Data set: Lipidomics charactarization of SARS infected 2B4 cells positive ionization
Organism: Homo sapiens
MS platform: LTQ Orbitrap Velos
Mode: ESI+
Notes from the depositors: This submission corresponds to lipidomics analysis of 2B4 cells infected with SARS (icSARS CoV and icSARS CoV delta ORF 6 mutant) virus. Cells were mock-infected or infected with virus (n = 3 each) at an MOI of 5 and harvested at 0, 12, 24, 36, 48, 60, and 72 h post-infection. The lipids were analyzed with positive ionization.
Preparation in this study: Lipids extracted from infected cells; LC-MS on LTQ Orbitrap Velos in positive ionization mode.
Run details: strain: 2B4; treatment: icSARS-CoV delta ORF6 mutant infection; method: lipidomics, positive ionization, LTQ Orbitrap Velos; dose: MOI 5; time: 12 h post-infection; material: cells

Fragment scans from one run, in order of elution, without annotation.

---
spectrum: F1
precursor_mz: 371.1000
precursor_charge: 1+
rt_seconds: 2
ms2:
  91.057: 151
  149.045: 35
  266.998: 45
  268.978: 77
  281.051: 32
  285.009: 999
  299.061: 51
  355.069: 403

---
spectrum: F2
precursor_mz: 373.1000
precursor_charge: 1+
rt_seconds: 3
ms2:
  91.057: 215
  93.054: 56
  268.997: 49
  270.975: 67
  283.048: 51
  285.009: 265
  286.009: 183
  287.007: 999
  301.059: 81
  357.067: 120

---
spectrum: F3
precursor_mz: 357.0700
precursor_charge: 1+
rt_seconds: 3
ms2:
  91.057: 199
  93.054: 38
  268.994: 38
  269.978: 37
  270.975: 82
  285.009: 405
  286.009: 529
  287.006: 999
  341.035: 32
  357.067: 965

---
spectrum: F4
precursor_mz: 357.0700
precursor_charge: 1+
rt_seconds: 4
ms2:
  135.016: 62
  266.980: 294
  267.983: 432
  268.973: 999
  269.888: 43
  284.989: 40
  286.015: 70
  286.983: 126
  340.023: 44
  341.012: 106

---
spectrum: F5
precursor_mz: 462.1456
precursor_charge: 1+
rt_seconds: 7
ms2:
  146.108: 306
  149.042: 426
  202.915: 313
  205.959: 387
  206.811: 341
  227.174: 331
  229.954: 386
  341.024: 276
  359.028: 999
  441.734: 309

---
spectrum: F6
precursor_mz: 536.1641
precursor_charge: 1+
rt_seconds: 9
ms2:
  149.045: 425
  167.055: 150
  221.084: 96
  223.063: 77
  239.095: 59
  281.051: 589
  299.061: 999
  344.976: 250
  359.028: 148
  415.036: 342

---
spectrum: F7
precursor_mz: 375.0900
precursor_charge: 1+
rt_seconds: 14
ms2:
  91.057: 263
  93.054: 112
  223.032: 67
  254.045: 99
  260.188: 71
  287.006: 868
  288.006: 437
  289.004: 959
  359.064: 999
  375.095: 74

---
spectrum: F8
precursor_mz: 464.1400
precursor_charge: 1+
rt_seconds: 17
ms2:
  339.295: 41
  349.986: 24
  404.229: 26
  422.653: 35
  429.256: 62
  433.182: 26
  436.190: 26
  446.114: 498
  447.092: 999
  455.377: 53

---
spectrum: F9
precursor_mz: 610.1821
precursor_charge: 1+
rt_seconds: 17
ms2:
  149.045: 127
  221.084: 249
  239.095: 141
  281.051: 109
  285.009: 362
  299.061: 207
  355.069: 999
  400.984: 88
  415.036: 85
  418.994: 82

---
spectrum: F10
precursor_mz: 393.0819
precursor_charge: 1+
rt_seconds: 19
ms2:
  155.010: 999
  215.950: 329
  246.279: 373
  364.067: 298
  368.882: 294

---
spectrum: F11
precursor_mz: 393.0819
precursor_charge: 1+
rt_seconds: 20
ms2:
  154.914: 241
  186.889: 189
  330.270: 160
  335.148: 144
  349.092: 369
  357.300: 169
  374.276: 195
  375.162: 999
  376.093: 304
  384.026: 266

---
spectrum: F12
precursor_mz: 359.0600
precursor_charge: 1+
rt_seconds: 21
ms2:
  91.057: 167
  93.054: 117
  136.039: 42
  238.049: 178
  272.972: 47
  286.010: 77
  287.006: 605
  288.006: 351
  289.004: 741
  359.064: 999

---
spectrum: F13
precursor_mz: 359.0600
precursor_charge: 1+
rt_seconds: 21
ms2:
  224.101: 125
  238.042: 367
  268.936: 653
  269.988: 509
  270.955: 999
  287.108: 115
  289.107: 185
  341.149: 786
  342.054: 224
  343.046: 206

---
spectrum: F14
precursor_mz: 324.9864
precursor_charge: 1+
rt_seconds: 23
ms2:
  210.913: 80
  263.024: 80
  265.160: 92
  269.144: 82
  279.142: 141
  289.304: 89
  297.199: 86
  306.144: 164
  307.135: 999
  308.109: 170

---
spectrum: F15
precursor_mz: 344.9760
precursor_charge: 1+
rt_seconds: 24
ms2:
  198.978: 49
  213.045: 122
  285.118: 41
  299.135: 64
  309.044: 80
  317.187: 44
  326.171: 167
  327.146: 999
  328.123: 101
  328.938: 53

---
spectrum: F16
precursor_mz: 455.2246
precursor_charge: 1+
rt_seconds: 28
ms2:
  341.261: 106
  395.171: 64
  411.186: 110
  419.274: 137
  427.132: 73
  436.444: 175
  437.264: 999
  438.191: 219
  445.977: 170
  446.772: 345

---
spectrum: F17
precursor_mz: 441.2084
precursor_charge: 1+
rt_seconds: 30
ms2:
  327.184: 70
  341.239: 112
  381.157: 80
  397.161: 101
  405.272: 117
  413.268: 83
  422.271: 152
  423.220: 999
  424.220: 260
  432.424: 240

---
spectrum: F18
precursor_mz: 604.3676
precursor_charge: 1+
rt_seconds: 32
ms2:
  441.293: 98
  544.304: 56
  551.255: 58
  560.287: 93
  568.277: 118
  569.316: 422
  586.333: 927
  587.314: 999
  594.682: 79
  595.498: 214

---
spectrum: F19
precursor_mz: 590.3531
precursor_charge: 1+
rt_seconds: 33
ms2:
  427.340: 52
  530.284: 66
  537.384: 64
  546.296: 114
  554.319: 117
  555.305: 303
  572.298: 676
  573.338: 999
  581.037: 156
  581.824: 108

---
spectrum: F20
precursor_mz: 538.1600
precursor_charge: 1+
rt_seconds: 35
ms2:
  280.993: 70
  282.985: 90
  494.203: 75
  505.088: 291
  519.279: 295
  520.276: 666
  521.163: 999
  526.665: 80
  528.501: 107
  529.920: 68

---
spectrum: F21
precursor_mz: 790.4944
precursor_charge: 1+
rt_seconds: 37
ms2:
  605.577: 999
  606.177: 36
  746.396: 29
  764.036: 28
  770.980: 36
  772.441: 216
  773.504: 196
  774.239: 59
  781.199: 42
  782.139: 70

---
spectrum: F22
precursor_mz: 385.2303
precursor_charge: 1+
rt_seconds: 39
ms2:
  227.121: 86
  247.282: 119
  285.181: 96
  325.201: 94
  349.286: 93
  357.243: 165
  367.241: 999
  368.197: 204
  369.075: 74
  376.660: 74

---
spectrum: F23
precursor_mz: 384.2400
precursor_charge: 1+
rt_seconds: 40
ms2:
  324.195: 93
  338.329: 111
  340.196: 126
  348.361: 178
  349.171: 231
  356.334: 89
  365.363: 162
  366.237: 999
  367.167: 659
  375.280: 158

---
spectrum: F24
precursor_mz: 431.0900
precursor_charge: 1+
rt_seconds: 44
ms2:
  98.984: 769
  149.045: 108
  208.953: 204
  210.950: 100
  343.015: 169
  359.029: 64
  360.028: 79
  361.026: 342
  395.066: 55
  413.076: 999

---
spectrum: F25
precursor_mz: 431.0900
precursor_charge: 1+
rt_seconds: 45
ms2:
  208.876: 65
  311.292: 57
  318.910: 335
  320.908: 638
  340.995: 105
  342.006: 137
  343.020: 592
  360.964: 61
  413.115: 999
  414.133: 113

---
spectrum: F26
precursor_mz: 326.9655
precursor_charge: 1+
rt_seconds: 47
ms2:
  95.086: 62
  98.984: 999
  109.101: 47
  120.047: 45
  123.117: 40
  133.086: 45
  174.992: 259
  233.036: 82
  285.010: 50
  308.063: 45

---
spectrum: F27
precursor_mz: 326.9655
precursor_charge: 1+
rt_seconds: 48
ms2:
  133.075: 41
  174.939: 107
  250.947: 999
  253.194: 80
  267.304: 55
  271.152: 31
  291.025: 33
  308.203: 103
  309.153: 321
  310.109: 37

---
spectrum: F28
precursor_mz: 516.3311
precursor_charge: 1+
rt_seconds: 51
ms2:
  429.251: 133
  460.271: 164
  472.198: 133
  473.176: 135
  480.255: 140
  481.250: 228
  498.316: 925
  499.260: 999
  506.849: 315
  507.944: 293

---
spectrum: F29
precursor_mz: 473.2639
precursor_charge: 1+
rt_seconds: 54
ms2:
  287.201: 82
  413.156: 226
  416.287: 110
  417.303: 187
  429.279: 181
  431.168: 252
  437.021: 96
  455.185: 999
  456.235: 233
  464.072: 189

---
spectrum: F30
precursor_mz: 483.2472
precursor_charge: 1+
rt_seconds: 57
ms2:
  125.055: 60
  199.240: 55
  227.017: 131
  396.983: 55
  415.155: 999
  439.215: 109
  447.226: 90
  465.091: 762
  466.261: 358
  474.082: 131

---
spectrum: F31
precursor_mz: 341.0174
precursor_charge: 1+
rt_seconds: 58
ms2:
  267.244: 77
  281.161: 67
  285.129: 110
  299.169: 71
  322.122: 172
  323.114: 999
  324.135: 137
  325.004: 168
  326.077: 239
  331.357: 64

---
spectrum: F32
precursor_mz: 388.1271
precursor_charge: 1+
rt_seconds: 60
ms2:
  326.146: 45
  328.231: 62
  332.164: 67
  344.148: 78
  351.336: 42
  353.332: 77
  369.288: 209
  370.180: 675
  371.186: 999
  372.105: 47

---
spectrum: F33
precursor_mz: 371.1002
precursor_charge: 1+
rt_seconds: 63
ms2:
  91.057: 164
  149.044: 31
  266.998: 45
  268.978: 74
  281.051: 32
  285.009: 999
  299.062: 51
  339.039: 21
  355.069: 390

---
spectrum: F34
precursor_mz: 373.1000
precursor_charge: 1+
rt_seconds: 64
ms2:
  91.057: 256
  149.044: 43
  268.998: 47
  270.975: 88
  283.048: 55
  285.008: 232
  286.009: 166
  287.006: 999
  301.058: 73
  357.066: 118

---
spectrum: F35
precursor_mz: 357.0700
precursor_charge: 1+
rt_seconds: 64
ms2:
  135.052: 54
  266.964: 218
  267.969: 228
  268.973: 999
  270.960: 49
  284.928: 39
  286.025: 37
  286.971: 136
  339.173: 67
  341.076: 87

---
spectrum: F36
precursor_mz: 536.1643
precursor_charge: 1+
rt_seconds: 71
ms2:
  149.045: 503
  167.055: 199
  221.084: 108
  223.063: 73
  281.051: 618
  299.061: 999
  344.976: 348
  359.027: 129
  415.035: 114
  520.917: 105

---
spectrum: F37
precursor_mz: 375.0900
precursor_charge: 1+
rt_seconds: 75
ms2:
  91.057: 216
  93.055: 119
  108.044: 311
  136.039: 150
  254.046: 372
  286.011: 106
  287.006: 891
  288.007: 335
  289.003: 999
  359.064: 816

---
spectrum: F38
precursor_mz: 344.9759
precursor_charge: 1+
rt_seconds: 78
ms2:
  269.977: 161
  286.008: 149
  288.290: 320
  313.219: 233
  317.092: 389
  326.071: 391
  327.073: 999
  327.209: 230
  327.982: 180
  344.972: 472

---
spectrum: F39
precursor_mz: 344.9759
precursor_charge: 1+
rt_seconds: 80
ms2:
  233.075: 37
  241.179: 44
  265.259: 29
  301.217: 57
  309.218: 52
  315.100: 38
  326.133: 145
  327.137: 999
  328.283: 122
  328.986: 151

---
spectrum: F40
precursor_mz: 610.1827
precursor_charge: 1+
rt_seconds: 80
ms2:
  149.045: 120
  221.084: 245
  239.094: 128
  281.051: 126
  285.009: 357
  299.061: 212
  355.069: 999
  400.983: 96
  415.036: 73
  418.994: 63

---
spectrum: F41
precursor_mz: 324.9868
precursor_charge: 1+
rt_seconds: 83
ms2:
  211.106: 83
  255.181: 150
  265.204: 130
  269.123: 220
  279.130: 110
  281.204: 92
  289.338: 83
  306.264: 125
  307.188: 999
  308.154: 271

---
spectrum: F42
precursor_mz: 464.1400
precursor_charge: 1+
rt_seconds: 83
ms2:
  100.135: 244
  123.056: 500
  179.966: 219
  252.314: 237
  343.072: 286
  368.255: 257
  404.938: 999
  428.961: 307
  446.000: 469

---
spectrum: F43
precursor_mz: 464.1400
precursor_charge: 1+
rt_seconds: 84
ms2:
  339.319: 40
  404.084: 67
  405.120: 37
  420.218: 55
  421.294: 36
  433.453: 36
  446.200: 536
  447.184: 999
  453.171: 48
  455.274: 117

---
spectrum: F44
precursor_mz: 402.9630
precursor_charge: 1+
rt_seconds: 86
ms2:
  283.189: 629
  357.295: 194
  359.217: 370
  367.248: 157
  384.254: 535
  385.127: 999
  386.147: 450
  387.083: 203
  387.955: 449
  394.050: 200

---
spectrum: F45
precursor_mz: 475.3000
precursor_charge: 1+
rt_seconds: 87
ms2:
  363.118: 131
  415.337: 40
  416.190: 239
  419.203: 999
  431.275: 29
  457.210: 164
  458.140: 49
  466.699: 37

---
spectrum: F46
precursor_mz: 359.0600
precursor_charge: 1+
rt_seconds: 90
ms2:
  91.057: 167
  93.054: 107
  136.039: 82
  238.049: 331
  270.974: 55
  286.009: 109
  287.006: 685
  288.006: 468
  289.003: 746
  359.065: 999

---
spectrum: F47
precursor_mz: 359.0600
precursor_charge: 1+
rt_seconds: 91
ms2:
  224.048: 170
  238.056: 469
  269.043: 501
  269.968: 296
  270.980: 926
  288.831: 155
  315.136: 167
  340.190: 101
  341.124: 999
  342.223: 233

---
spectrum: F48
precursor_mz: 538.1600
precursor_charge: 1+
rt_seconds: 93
ms2:
  149.045: 632
  281.051: 527
  283.048: 553
  299.061: 827
  300.062: 336
  301.058: 999
  346.973: 310
  417.033: 517
  521.917: 345
  522.915: 281

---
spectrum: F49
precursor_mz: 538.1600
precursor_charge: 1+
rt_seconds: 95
ms2:
  281.019: 81
  282.090: 41
  283.031: 127
  505.112: 339
  519.550: 59
  520.331: 182
  521.163: 999
  522.041: 34
  538.166: 33

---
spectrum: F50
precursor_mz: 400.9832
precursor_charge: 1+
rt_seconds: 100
ms2:
  199.159: 161
  201.160: 186
  299.078: 164
  300.141: 376
  301.186: 240
  328.967: 269
  382.425: 195
  383.207: 999
  384.138: 161
  385.974: 303

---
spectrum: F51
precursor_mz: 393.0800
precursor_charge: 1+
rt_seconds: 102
ms2:
  155.077: 378
  239.253: 103
  332.656: 60
  337.114: 80
  349.334: 158
  351.206: 106
  375.058: 999
  375.987: 120
  384.068: 101
  385.155: 100

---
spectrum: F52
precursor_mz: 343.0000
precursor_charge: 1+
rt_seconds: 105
ms2:
  91.057: 713
  95.085: 125
  240.232: 203
  313.004: 318
  325.040: 279
  325.097: 242
  325.218: 418
  325.985: 999
  326.954: 238
  326.986: 774

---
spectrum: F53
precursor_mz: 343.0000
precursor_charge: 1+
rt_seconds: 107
ms2:
  240.219: 472
  243.056: 230
  282.173: 96
  283.088: 57
  313.055: 300
  324.212: 155
  325.168: 811
  326.039: 112
  326.959: 999
  327.912: 92

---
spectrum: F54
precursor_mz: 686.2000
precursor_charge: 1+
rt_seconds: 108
ms2:
  340.930: 127
  355.142: 113
  357.176: 181
  429.123: 563
  430.163: 519
  431.080: 999
  651.362: 91
  668.202: 371
  669.171: 276
  674.543: 462

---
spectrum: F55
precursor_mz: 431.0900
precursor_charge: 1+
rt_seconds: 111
ms2:
  98.984: 771
  149.045: 90
  208.953: 176
  210.950: 91
  343.015: 132
  359.027: 56
  360.028: 47
  361.025: 301
  395.065: 55
  413.076: 999

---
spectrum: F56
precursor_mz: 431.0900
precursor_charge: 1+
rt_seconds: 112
ms2:
  208.924: 48
  311.308: 40
  318.890: 295
  320.911: 669
  341.052: 93
  342.046: 87
  343.007: 567
  361.015: 50
  413.064: 999
  414.091: 86

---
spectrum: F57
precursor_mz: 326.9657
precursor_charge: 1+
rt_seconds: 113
ms2:
  98.984: 999
  153.070: 95
  174.992: 84
  228.093: 38
  229.101: 39
  233.036: 185
  251.047: 70
  268.978: 40
  285.009: 76
  308.061: 105

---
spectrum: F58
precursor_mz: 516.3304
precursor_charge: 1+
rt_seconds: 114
ms2:
  102.128: 999
  130.037: 52
  130.824: 53
  207.842: 72
  227.991: 61
  355.661: 55
  359.247: 75
  377.308: 56
  435.867: 63
  504.876: 55

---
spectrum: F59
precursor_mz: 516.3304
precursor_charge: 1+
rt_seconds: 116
ms2:
  373.355: 251
  460.341: 240
  472.193: 220
  480.554: 250
  481.347: 341
  494.782: 256
  498.210: 999
  499.234: 954
  500.069: 276
  507.350: 422

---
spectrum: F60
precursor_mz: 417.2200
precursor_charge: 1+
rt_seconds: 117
ms2:
  119.033: 906
  120.018: 609
  121.094: 121
  279.086: 91
  296.068: 133
  297.085: 276
  373.227: 152
  399.300: 999
  400.203: 235
  401.060: 282

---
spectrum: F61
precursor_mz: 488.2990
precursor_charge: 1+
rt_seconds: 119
ms2:
  119.116: 59
  295.142: 58
  401.024: 59
  415.192: 999
  429.244: 71
  444.285: 168
  453.284: 56
  470.239: 411
  471.246: 373
  479.362: 199

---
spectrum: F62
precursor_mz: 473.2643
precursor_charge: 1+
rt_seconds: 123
ms2:
  375.218: 170
  399.344: 132
  413.138: 247
  417.301: 249
  429.234: 181
  431.218: 322
  445.175: 138
  455.218: 999
  456.175: 451
  463.968: 157

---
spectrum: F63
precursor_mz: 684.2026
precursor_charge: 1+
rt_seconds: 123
ms2:
  149.044: 369
  221.084: 365
  225.043: 326
  239.093: 154
  285.009: 338
  299.061: 137
  324.987: 120
  341.017: 453
  355.069: 209
  359.028: 999

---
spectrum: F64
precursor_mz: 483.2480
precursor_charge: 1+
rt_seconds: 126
ms2:
  171.124: 33
  199.110: 34
  227.175: 65
  415.190: 999
  439.262: 45
  447.042: 100
  465.066: 763
  466.262: 268
  474.132: 82
  474.914: 55

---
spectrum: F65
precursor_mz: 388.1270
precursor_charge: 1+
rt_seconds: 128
ms2:
  328.014: 57
  340.226: 37
  344.185: 53
  345.082: 33
  353.126: 70
  357.161: 39
  369.289: 156
  370.172: 498
  371.142: 999
  379.347: 75

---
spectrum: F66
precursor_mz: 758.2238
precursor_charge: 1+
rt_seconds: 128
ms2:
  149.045: 294
  184.073: 999
  221.084: 161
  281.049: 339
  299.062: 490
  341.018: 182
  355.070: 159
  359.028: 371
  415.036: 238
  536.607: 72

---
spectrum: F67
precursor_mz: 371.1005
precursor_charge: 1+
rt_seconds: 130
ms2:
  91.057: 165
  149.045: 30
  266.998: 37
  268.978: 73
  281.050: 28
  285.009: 999
  299.061: 53
  339.037: 21
  355.069: 380

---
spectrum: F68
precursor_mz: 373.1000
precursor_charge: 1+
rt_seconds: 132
ms2:
  91.057: 252
  268.992: 34
  270.975: 75
  283.047: 46
  285.009: 243
  286.010: 157
  287.006: 999
  301.057: 111
  341.036: 37
  357.067: 121

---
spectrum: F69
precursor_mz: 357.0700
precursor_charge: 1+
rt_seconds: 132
ms2:
  135.036: 50
  207.005: 49
  266.949: 235
  267.958: 262
  268.954: 999
  270.949: 61
  284.884: 44
  287.001: 141
  339.097: 40
  340.995: 84

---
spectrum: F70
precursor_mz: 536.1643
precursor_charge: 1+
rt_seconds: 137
ms2:
  149.045: 415
  167.055: 146
  221.084: 92
  281.051: 616
  299.061: 999
  341.017: 74
  344.976: 255
  359.027: 150
  415.035: 310
  520.917: 93

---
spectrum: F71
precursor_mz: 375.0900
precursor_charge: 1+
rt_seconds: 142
ms2:
  91.057: 180
  108.044: 365
  136.039: 91
  254.045: 281
  272.970: 72
  287.006: 710
  288.007: 252
  289.003: 999
  359.064: 705
  375.087: 198

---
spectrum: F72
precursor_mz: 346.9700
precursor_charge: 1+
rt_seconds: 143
ms2:
  108.044: 999
  109.048: 32
  239.081: 57
  254.045: 72
  269.979: 57
  311.041: 81
  329.051: 284

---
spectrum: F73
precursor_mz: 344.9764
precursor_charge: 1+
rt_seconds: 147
ms2:
  120.966: 243
  226.217: 159
  269.978: 143
  288.289: 325
  313.221: 169
  317.092: 337
  326.073: 310
  327.072: 999
  327.204: 152
  327.234: 239

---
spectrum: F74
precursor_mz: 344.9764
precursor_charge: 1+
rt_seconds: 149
ms2:
  233.125: 32
  241.185: 28
  283.189: 26
  301.146: 36
  313.200: 43
  326.109: 118
  327.104: 999
  328.162: 80
  328.973: 118
  335.777: 23

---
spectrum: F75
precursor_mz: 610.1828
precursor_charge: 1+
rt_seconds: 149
ms2:
  149.045: 316
  221.084: 466
  239.095: 236
  281.050: 253
  285.009: 999
  299.061: 432
  344.976: 160
  355.069: 779
  400.983: 201
  418.994: 175

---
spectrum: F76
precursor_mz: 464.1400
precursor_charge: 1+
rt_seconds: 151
ms2:
  91.083: 159
  123.055: 664
  124.057: 244
  184.788: 141
  191.139: 197
  272.024: 180
  326.944: 142
  374.271: 159
  404.938: 999
  420.033: 166

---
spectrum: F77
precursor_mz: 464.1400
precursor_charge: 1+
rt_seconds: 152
ms2:
  122.981: 39
  404.248: 42
  420.142: 57
  428.317: 42
  429.236: 118
  442.274: 53
  446.125: 572
  447.108: 999
  454.890: 56
  455.874: 41

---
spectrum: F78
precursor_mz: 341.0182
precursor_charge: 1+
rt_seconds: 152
ms2:
  91.057: 392
  95.085: 41
  109.101: 42
  154.122: 39
  171.149: 50
  322.034: 35
  323.015: 76
  323.044: 40
  324.007: 54
  324.986: 999

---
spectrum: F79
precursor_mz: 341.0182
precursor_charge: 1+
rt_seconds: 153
ms2:
  171.165: 29
  281.268: 43
  285.290: 40
  295.105: 41
  305.323: 42
  322.262: 164
  323.089: 999
  324.186: 56
  325.001: 115
  325.972: 190

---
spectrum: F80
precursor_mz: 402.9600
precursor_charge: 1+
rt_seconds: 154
ms2:
  102.958: 10
  155.951: 12
  283.262: 91
  284.264: 14
  344.978: 27
  345.975: 28
  360.413: 11
  385.081: 37
  386.931: 65
  402.958: 999

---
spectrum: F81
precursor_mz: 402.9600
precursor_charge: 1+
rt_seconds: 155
ms2:
  283.238: 348
  284.214: 158
  359.160: 164
  367.255: 139
  384.144: 247
  385.124: 999
  386.140: 393
  386.900: 217
  387.900: 325
  393.385: 148

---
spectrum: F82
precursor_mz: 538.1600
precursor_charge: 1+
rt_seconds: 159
ms2:
  149.045: 792
  281.051: 418
  283.048: 588
  299.061: 754
  300.062: 365
  301.058: 999
  346.973: 444
  460.949: 299
  491.087: 359
  521.918: 470

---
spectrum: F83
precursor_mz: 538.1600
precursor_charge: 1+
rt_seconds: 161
ms2:
  281.009: 68
  282.115: 42
  283.048: 107
  494.241: 23
  504.160: 21
  505.116: 332
  519.192: 58
  520.179: 299
  521.128: 999
  522.077: 29

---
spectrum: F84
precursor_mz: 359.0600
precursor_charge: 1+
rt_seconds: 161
ms2:
  91.057: 180
  93.054: 107
  108.044: 91
  136.039: 100
  238.049: 367
  286.009: 98
  287.006: 640
  288.006: 455
  289.004: 768
  359.065: 999

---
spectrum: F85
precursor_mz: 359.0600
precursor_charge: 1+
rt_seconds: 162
ms2:
  224.041: 242
  238.001: 517
  268.907: 597
  270.018: 474
  270.972: 999
  289.090: 242
  315.110: 277
  341.124: 955
  342.114: 330
  343.068: 183

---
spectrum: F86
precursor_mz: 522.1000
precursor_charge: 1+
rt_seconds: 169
ms2:
  183.998: 186
  478.172: 77
  485.104: 112
  486.095: 84
  487.198: 57
  503.173: 340
  504.222: 806
  505.091: 999
  506.018: 55
  513.313: 121

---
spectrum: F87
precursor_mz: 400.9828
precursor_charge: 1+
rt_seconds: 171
ms2:
  201.044: 247
  299.182: 279
  300.216: 397
  301.250: 199
  329.222: 262
  365.308: 160
  382.206: 235
  383.200: 999
  384.137: 316
  386.031: 382

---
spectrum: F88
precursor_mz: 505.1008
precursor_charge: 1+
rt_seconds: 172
ms2:
  108.035: 223
  283.154: 244
  461.062: 366
  470.286: 179
  473.919: 212
  477.146: 238
  486.373: 280
  487.242: 999
  488.249: 750
  496.832: 203

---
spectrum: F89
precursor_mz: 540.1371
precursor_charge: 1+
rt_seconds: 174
ms2:
  281.130: 47
  283.028: 84
  496.082: 80
  504.201: 70
  505.210: 53
  507.102: 153
  522.011: 999
  523.146: 817
  531.202: 83
  531.874: 67

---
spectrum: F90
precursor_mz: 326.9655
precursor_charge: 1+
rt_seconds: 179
ms2:
  95.085: 14
  98.984: 349
  133.086: 21
  174.992: 79
  233.035: 23
  268.978: 13
  285.008: 30
  308.062: 37
  311.939: 22
  326.961: 999

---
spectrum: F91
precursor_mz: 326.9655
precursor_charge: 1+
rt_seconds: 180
ms2:
  133.104: 89
  174.943: 98
  250.941: 999
  267.198: 67
  271.092: 49
  283.064: 60
  285.123: 52
  308.158: 135
  309.135: 404
  310.113: 63

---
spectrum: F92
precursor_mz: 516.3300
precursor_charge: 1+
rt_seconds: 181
ms2:
  460.314: 218
  472.301: 195
  473.210: 125
  474.024: 171
  481.142: 283
  494.207: 136
  498.262: 736
  499.225: 999
  499.992: 163
  507.445: 261

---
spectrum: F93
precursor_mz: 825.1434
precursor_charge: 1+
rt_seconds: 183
ms2:
  639.654: 158
  640.684: 92
  765.586: 92
  789.471: 137
  790.513: 134
  806.606: 419
  807.287: 999
  808.264: 513
  809.373: 167
  816.708: 186

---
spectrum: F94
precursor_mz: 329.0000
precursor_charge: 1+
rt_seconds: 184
ms2:
  174.938: 87
  176.996: 67
  229.180: 54
  250.970: 546
  252.953: 999
  272.994: 60
  285.140: 55
  310.237: 159
  311.183: 863
  312.171: 116

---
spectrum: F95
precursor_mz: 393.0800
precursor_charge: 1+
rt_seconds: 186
ms2:
  154.964: 252
  233.139: 150
  239.300: 142
  337.070: 130
  349.130: 138
  357.247: 148
  365.250: 132
  375.250: 999
  376.215: 245
  384.407: 305

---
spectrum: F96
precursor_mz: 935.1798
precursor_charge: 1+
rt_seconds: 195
ms2:
  287.049: 116
  675.582: 162
  681.563: 199
  743.543: 128
  836.830: 115
  891.515: 158
  900.251: 999
  916.491: 230
  917.494: 262
  918.344: 303

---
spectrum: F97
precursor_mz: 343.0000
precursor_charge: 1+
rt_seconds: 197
ms2:
  240.247: 292
  243.144: 73
  287.202: 35
  297.169: 46
  312.983: 187
  324.217: 79
  325.212: 397
  326.230: 103
  326.944: 999
  327.912: 39

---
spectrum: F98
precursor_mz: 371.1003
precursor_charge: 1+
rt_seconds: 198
ms2:
  91.057: 165
  149.045: 30
  266.999: 42
  268.978: 84
  281.050: 32
  285.009: 999
  299.061: 54
  339.039: 24
  355.070: 402

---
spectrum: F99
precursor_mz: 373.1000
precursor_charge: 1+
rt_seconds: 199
ms2:
  91.057: 214
  149.045: 36
  268.997: 56
  270.975: 75
  283.046: 42
  285.009: 241
  286.009: 132
  287.006: 999
  301.060: 85
  357.066: 102

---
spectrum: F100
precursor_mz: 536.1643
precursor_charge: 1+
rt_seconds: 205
ms2:
  149.045: 413
  167.055: 149
  221.084: 97
  223.063: 88
  281.051: 600
  299.061: 999
  341.017: 68
  344.976: 254
  359.028: 148
  415.036: 334

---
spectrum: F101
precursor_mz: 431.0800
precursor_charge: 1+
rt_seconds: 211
ms2:
  158.916: 217
  208.887: 82
  311.266: 91
  318.907: 450
  320.900: 999
  341.002: 160
  341.996: 151
  342.994: 963
  360.864: 62
  413.156: 175

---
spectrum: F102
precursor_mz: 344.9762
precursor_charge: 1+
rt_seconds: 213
ms2:
  95.085: 85
  269.980: 114
  286.008: 95
  288.288: 195
  315.001: 81
  317.092: 252
  326.071: 98
  327.072: 999
  327.237: 195
  344.975: 478

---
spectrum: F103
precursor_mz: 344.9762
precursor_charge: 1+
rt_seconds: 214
ms2:
  288.237: 29
  299.202: 20
  303.080: 28
  313.227: 24
  315.066: 20
  326.097: 111
  327.113: 999
  328.217: 87
  328.995: 196

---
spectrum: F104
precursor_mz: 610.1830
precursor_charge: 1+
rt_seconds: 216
ms2:
  91.057: 161
  149.044: 337
  221.084: 438
  239.094: 264
  281.050: 231
  285.009: 999
  299.061: 393
  355.069: 766
  400.983: 179
  418.993: 163

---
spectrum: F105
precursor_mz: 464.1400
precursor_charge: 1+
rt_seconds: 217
ms2:
  163.084: 115
  220.031: 103
  265.925: 108
  346.946: 111
  374.811: 98
  404.939: 999
  416.197: 103
  422.954: 116
  446.003: 458
  461.133: 114

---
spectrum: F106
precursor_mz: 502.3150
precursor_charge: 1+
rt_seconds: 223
ms2:
  121.028: 460
  128.953: 999
  129.030: 418
  133.086: 968
  165.091: 433
  265.211: 393
  266.990: 492
  291.232: 434
  297.776: 391
  419.793: 418

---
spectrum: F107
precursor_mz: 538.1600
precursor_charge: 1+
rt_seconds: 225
ms2:
  149.045: 658
  167.055: 236
  281.051: 518
  282.051: 264
  283.048: 554
  299.061: 844
  300.061: 444
  301.058: 999
  346.973: 330
  417.034: 569

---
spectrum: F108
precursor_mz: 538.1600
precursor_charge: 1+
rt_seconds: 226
ms2:
  281.015: 75
  282.003: 40
  283.029: 104
  505.113: 369
  520.287: 91
  521.178: 999

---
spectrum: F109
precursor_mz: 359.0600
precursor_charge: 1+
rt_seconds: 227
ms2:
  135.060: 71
  223.954: 135
  238.009: 209
  268.985: 550
  269.968: 364
  270.946: 999
  289.026: 172
  341.139: 581
  342.179: 122
  343.044: 167

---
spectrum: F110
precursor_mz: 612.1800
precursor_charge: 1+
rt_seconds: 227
ms2:
  149.045: 165
  221.084: 250
  239.095: 161
  281.050: 134
  285.009: 370
  287.006: 231
  299.061: 185
  355.069: 615
  356.069: 388
  357.067: 999

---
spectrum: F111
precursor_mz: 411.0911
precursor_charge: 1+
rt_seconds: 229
ms2:
  126.863: 198
  128.953: 999
  173.971: 150
  274.907: 266
  327.078: 702
  330.411: 157
  369.123: 508
  394.083: 302
  399.337: 168
  401.022: 158

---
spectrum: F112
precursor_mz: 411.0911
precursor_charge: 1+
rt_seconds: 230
ms2:
  274.904: 400
  352.975: 85
  367.149: 87
  369.159: 418
  375.286: 135
  388.664: 84
  393.083: 999
  394.167: 366
  402.740: 113
  405.654: 192

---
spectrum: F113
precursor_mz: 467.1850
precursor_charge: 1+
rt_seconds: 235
ms2:
  407.182: 76
  411.098: 49
  419.433: 67
  423.419: 50
  431.235: 87
  432.409: 53
  449.241: 999
  450.265: 320
  458.693: 895
  463.147: 51

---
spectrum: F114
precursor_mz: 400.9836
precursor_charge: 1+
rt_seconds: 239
ms2:
  299.155: 77
  300.213: 162
  329.156: 82
  341.099: 101
  371.048: 103
  383.232: 331
  384.231: 144
  385.983: 128
  391.891: 75
  392.736: 999

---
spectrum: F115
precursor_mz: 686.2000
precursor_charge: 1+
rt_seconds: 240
ms2:
  340.899: 96
  343.063: 153
  355.125: 172
  357.064: 237
  429.183: 475
  430.166: 451
  431.067: 999
  668.517: 76
  669.451: 120
  674.455: 84

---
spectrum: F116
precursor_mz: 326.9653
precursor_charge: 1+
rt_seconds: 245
ms2:
  98.984: 299
  133.086: 766
  174.992: 76
  177.112: 124
  233.036: 28
  239.148: 23
  283.176: 26
  285.009: 33
  308.062: 33
  326.961: 999

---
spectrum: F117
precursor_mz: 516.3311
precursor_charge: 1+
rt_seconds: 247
ms2:
  379.918: 598
  431.015: 473
  456.351: 124
  480.369: 131
  481.223: 200
  486.091: 163
  498.353: 657
  499.320: 999
  507.399: 167
  508.242: 121

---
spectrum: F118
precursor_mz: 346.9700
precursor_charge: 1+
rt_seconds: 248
ms2:
  108.044: 999
  109.027: 29
  109.048: 77
  151.071: 44
  239.081: 75
  254.045: 87
  269.978: 132
  271.958: 36
  311.042: 91
  329.051: 493
